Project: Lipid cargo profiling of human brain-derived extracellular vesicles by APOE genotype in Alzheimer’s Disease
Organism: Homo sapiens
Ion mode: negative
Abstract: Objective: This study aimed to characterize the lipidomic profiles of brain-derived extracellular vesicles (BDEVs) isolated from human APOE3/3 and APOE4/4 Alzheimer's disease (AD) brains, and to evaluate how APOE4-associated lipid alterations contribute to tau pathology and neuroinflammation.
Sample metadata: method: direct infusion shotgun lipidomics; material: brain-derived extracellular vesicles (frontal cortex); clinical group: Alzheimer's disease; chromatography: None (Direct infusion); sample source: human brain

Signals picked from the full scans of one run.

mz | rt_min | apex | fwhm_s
968.945 | 0.97 | 7.2e4 | 5
940.930 | 0.97 | 6.9e4 | 3
630.208 | 0.97 | 6.7e4 | 7
585.454 | 0.97 | 6.7e4 | 4
739.510 | 0.98 | 1.7e5 | 23
803.526 | 0.98 | 1.3e5 | 63
699.981 | 0.98 | 1.2e5 | 26
830.552 | 0.98 | 1.1e5 | 5
784.939 | 0.98 | 1.1e5 | 4
600.956 | 0.98 | 1.1e5 | 4
708.943 | 0.98 | 1.0e5 | 5
686.604 | 0.98 | 9.8e4 | 30
819.519 | 0.98 | 9.7e4 | 24
758.936 | 0.98 | 9.0e4 | 20
729.544 | 0.98 | 8.6e4 | 7
697.610 | 0.98 | 7.2e4 | 22
641.948 | 0.99 | 9.8e4 | 14
976.425 | 0.99 | 6.1e4 | 5
859.530 | 0.99 | 1.2e5 | 3
822.634 | 0.99 | 1.1e5 | 38
691.946 | 0.99 | 8.8e4 | 7
859.934 | 0.99 | 8.5e4 | 23
769.519 | 0.99 | 7.2e4 | 5
594.380 | 1.01 | 7.8e4 | 4
832.514 | 1.01 | 7.4e4 | 7
844.535 | 1.02 | 1.0e5 | 13
807.503 | 1.02 | 9.7e4 | 32
898.509 | 1.02 | 9.4e4 | 12
843.435 | 1.02 | 9.1e4 | 4
647.466 | 1.02 | 7.9e4 | 6
778.538 | 1.02 | 7.5e4 | 5
678.436 | 1.02 | 6.9e4 | 9
726.441 | 1.02 | 5.6e4 | 4
751.529 | 1.04 | 1.1e5 | 40
865.504 | 1.04 | 8.0e4 | 15
882.514 | 1.05 | 9.5e4 | 17
773.554 | 1.05 | 9.1e4 | 5
991.919 | 1.05 | 8.8e4 | 15
983.920 | 1.05 | 8.0e4 | 10
814.524 | 1.05 | 7.2e4 | 7
714.302 | 1.05 | 7.2e4 | 11
769.572 | 1.05 | 5.7e4 | 4
592.363 | 1.05 | 6.7e4 | 9
661.547 | 1.05 | 6.5e4 | 5
699.479 | 1.06 | 1.4e5 | 17
810.565 | 1.06 | 7.8e4 | 6
941.923 | 1.06 | 6.5e4 | 6
798.564 | 1.07 | 1.3e5 | 24
746.513 | 1.07 | 9.3e4 | 28
903.609 | 1.07 | 8.9e4 | 20
868.952 | 1.07 | 8.3e4 | 18
741.943 | 1.07 | 8.3e4 | 4
851.638 | 1.07 | 8.0e4 | 7
899.531 | 1.07 | 7.4e4 | 17
851.659 | 1.07 | 7.4e4 | 2
930.636 | 1.08 | 1.0e5 | 44
658.950 | 1.08 | 7.6e4 | 4
842.549 | 1.08 | 7.3e4 | 7
812.581 | 1.09 | 7.6e4 | 14
902.548 | 1.09 | 7.1e4 | 22
739.004 | 1.10 | 1.8e5 | 25
581.434 | 1.10 | 1.1e5 | 43
850.524 | 1.10 | 1.0e5 | 29
973.839 | 1.10 | 8.8e4 | 18
883.929 | 1.10 | 8.3e4 | 3
949.566 | 1.10 | 8.1e4 | 12
752.559 | 1.10 | 8.0e4 | 27
878.667 | 1.10 | 7.6e4 | 5
691.946 | 1.10 | 7.5e4 | 4
845.611 | 1.10 | 7.3e4 | 7
749.997 | 1.10 | 6.9e4 | 4
893.538 | 1.10 | 6.7e4 | 7
720.860 | 1.10 | 6.5e4 | 3
891.927 | 1.11 | 9.8e4 | 12
954.927 | 1.11 | 6.8e4 | 4
820.933 | 1.11 | 6.5e4 | 10
660.449 | 1.12 | 9.3e4 | 7
636.352 | 1.12 | 9.9e4 | 24
832.645 | 1.13 | 8.1e4 | 38
934.944 | 1.13 | 5.9e4 | 6
950.925 | 1.14 | 8.9e4 | 5
826.560 | 1.14 | 8.0e4 | 13
804.939 | 1.14 | 8.0e4 | 17
875.612 | 1.14 | 7.8e4 | 3
622.373 | 1.14 | 7.6e4 | 7
772.535 | 1.14 | 7.6e4 | 5
851.660 | 1.14 | 7.5e4 | 7
871.536 | 1.14 | 7.5e4 | 5
784.939 | 1.14 | 6.9e4 | 7
627.476 | 1.14 | 5.7e4 | 6
823.628 | 1.14 | 5.6e4 | 5
711.479 | 1.15 | 1.6e5 | 17
748.501 | 1.15 | 1.2e5 | 44
784.513 | 1.15 | 1.1e5 | 7
827.521 | 1.15 | 9.5e4 | 39
837.584 | 1.15 | 8.0e4 | 23
564.330 | 1.15 | 7.9e4 | 9
819.615 | 1.15 | 6.3e4 | 3
754.576 | 1.16 | 9.7e4 | 16
795.519 | 1.16 | 9.0e4 | 23
943.804 | 1.16 | 7.5e4 | 26
648.392 | 1.16 | 7.2e4 | 4
769.571 | 1.16 | 6.8e4 | 10
894.945 | 1.17 | 9.0e4 | 39
752.561 | 1.17 | 6.6e4 | 5
823.532 | 1.17 | 6.1e4 | 6
921.851 | 1.18 | 1.4e5 | 19
820.514 | 1.18 | 1.2e5 | 37
880.498 | 1.18 | 1.1e5 | 34
760.443 | 1.18 | 7.2e4 | 3
770.953 | 1.18 | 6.8e4 | 5
608.953 | 1.19 | 9.7e4 | 10
836.945 | 1.19 | 7.1e4 | 6
647.466 | 1.19 | 6.9e4 | 12
933.925 | 1.19 | 6.9e4 | 6
769.519 | 1.19 | 6.8e4 | 9
586.315 | 1.19 | 1.0e5 | 30
830.550 | 1.19 | 8.9e4 | 12
883.928 | 1.19 | 8.8e4 | 8
651.476 | 1.19 | 8.0e4 | 28
600.956 | 1.19 | 7.2e4 | 2
765.526 | 1.19 | 7.1e4 | 13
760.550 | 1.19 | 5.9e4 | 8
743.442 | 1.20 | 9.7e4 | 13
658.239 | 1.20 | 7.9e4 | 18
860.539 | 1.20 | 7.4e4 | 17
965.561 | 1.20 | 7.1e4 | 10
724.949 | 1.21 | 5.9e4 | 3
593.451 | 1.22 | 9.3e4 | 8
867.932 | 1.22 | 9.2e4 | 10
949.566 | 1.22 | 7.7e4 | 9
810.565 | 1.22 | 7.5e4 | 10
847.663 | 1.22 | 7.0e4 | 6
973.785 | 1.22 | 6.7e4 | 7
571.498 | 1.22 | 6.6e4 | 9
773.554 | 1.22 | 6.3e4 | 3
799.566 | 1.23 | 1.2e5 | 21
833.930 | 1.23 | 8.1e4 | 4
769.503 | 1.23 | 7.4e4 | 5
772.536 | 1.23 | 7.3e4 | 6
878.668 | 1.23 | 6.9e4 | 5
926.428 | 1.23 | 6.8e4 | 4
860.674 | 1.23 | 6.3e4 | 4
988.845 | 1.23 | 5.8e4 | 2
844.608 | 1.24 | 1.6e5 | 6
714.499 | 1.24 | 1.5e5 | 34
558.284 | 1.24 | 7.9e4 | 8
723.518 | 1.24 | 6.7e4 | 3
743.487 | 1.25 | 8.2e4 | 6
866.521 | 1.25 | 7.3e4 | 2
814.525 | 1.26 | 9.0e4 | 12
912.570 | 1.26 | 8.1e4 | 15
655.563 | 1.26 | 8.1e4 | 17
796.600 | 1.26 | 6.8e4 | 7
991.919 | 1.26 | 6.4e4 | 5
656.511 | 1.26 | 6.3e4 | 5
710.952 | 1.26 | 6.3e4 | 6
818.629 | 1.26 | 6.2e4 | 4
821.536 | 1.26 | 1.0e5 | 47
649.401 | 1.26 | 9.3e4 | 4
889.581 | 1.26 | 8.2e4 | 12
660.554 | 1.26 | 8.0e4 | 13
592.363 | 1.26 | 6.1e4 | 6
859.533 | 1.27 | 1.5e5 | 19
594.379 | 1.27 | 1.2e5 | 12
834.564 | 1.27 | 9.3e4 | 15
842.627 | 1.27 | 8.1e4 | 7
900.525 | 1.27 | 7.7e4 | 4
720.860 | 1.27 | 7.4e4 | 24
728.514 | 1.27 | 5.8e4 | 5
865.503 | 1.28 | 7.9e4 | 10
787.569 | 1.28 | 5.8e4 | 4
784.940 | 1.28 | 5.6e4 | 4
683.948 | 1.28 | 5.1e4 | 5
704.945 | 1.29 | 7.5e4 | 44
674.952 | 1.29 | 6.6e4 | 9
891.929 | 1.29 | 5.3e4 | 4
808.527 | 1.30 | 9.9e4 | 10
844.948 | 1.30 | 9.4e4 | 49
749.996 | 1.30 | 8.1e4 | 3
823.532 | 1.30 | 7.5e4 | 21
627.476 | 1.30 | 6.6e4 | 13
845.611 | 1.30 | 5.4e4 | 6
792.555 | 1.31 | 1.2e5 | 9
804.540 | 1.31 | 1.1e5 | 42
758.935 | 1.31 | 7.9e4 | 8
956.924 | 1.33 | 4.5e4 | 3
922.658 | 1.33 | 6.6e4 | 9
846.504 | 1.34 | 4.5e4 | 3
904.951 | 1.36 | 6.9e4 | 3
575.947 | 1.37 | 5.9e4 | 6
558.406 | 1.37 | 5.7e4 | 5
769.519 | 1.38 | 6.0e4 | 6
640.948 | 1.38 | 5.8e4 | 7
710.952 | 1.38 | 5.2e4 | 7
724.949 | 1.38 | 5.1e4 | 5
835.647 | 1.38 | 4.9e4 | 8
827.561 | 1.38 | 4.8e4 | 4
774.946 | 1.38 | 4.2e4 | 5
859.533 | 1.39 | 1.1e5 | 9
